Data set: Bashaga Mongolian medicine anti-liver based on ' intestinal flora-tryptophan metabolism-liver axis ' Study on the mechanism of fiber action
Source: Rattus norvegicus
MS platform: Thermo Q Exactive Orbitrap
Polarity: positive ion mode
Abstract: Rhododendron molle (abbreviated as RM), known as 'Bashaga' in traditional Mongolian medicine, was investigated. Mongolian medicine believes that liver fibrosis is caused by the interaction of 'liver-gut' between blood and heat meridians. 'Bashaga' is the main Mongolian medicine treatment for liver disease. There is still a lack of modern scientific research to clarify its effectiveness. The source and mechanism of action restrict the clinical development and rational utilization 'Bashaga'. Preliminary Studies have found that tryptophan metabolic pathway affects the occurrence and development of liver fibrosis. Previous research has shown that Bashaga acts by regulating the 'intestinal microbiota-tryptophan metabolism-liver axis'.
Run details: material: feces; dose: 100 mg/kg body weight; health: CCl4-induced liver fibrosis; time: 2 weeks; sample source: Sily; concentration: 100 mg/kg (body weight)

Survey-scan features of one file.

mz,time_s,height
155.9936,365,2.8e5
166.9908,365,2.7e5
130.9665,365,2.1e5
113.0348,365,1.9e5
178.9907,365,1.9e5
112.9671,365,1.9e5
319.2419,365,1.5e5
167.9820,365,1.5e5
469.3311,367,1.7e6
315.2528,367,1.4e6
314.3051,367,1.4e6
356.2792,367,1.4e6
582.3424,367,8.9e5
261.2211,367,7.5e5
301.2525,367,4.7e5
283.2419,367,4.5e5
388.3053,367,4.0e5
195.9935,367,3.1e5
520.3066,367,3.0e5
254.2841,367,1.7e5
333.2053,367,1.6e5
161.0961,367,1.4e5
421.3078,369,2.1e6
487.3415,369,1.9e6
572.3636,369,1.4e6
329.2473,369,1.2e6
403.2955,369,1.2e6
406.3427,369,9.6e5
263.2368,369,7.7e5
417.3363,369,5.6e5
281.2474,369,5.4e5
347.2581,369,4.8e5
335.2194,369,3.6e5
255.2106,369,3.6e5
172.1696,369,3.4e5
432.3193,369,2.9e5
464.4211,369,2.9e5
577.3179,369,2.7e5
245.2261,369,2.7e5
411.2503,369,2.2e5
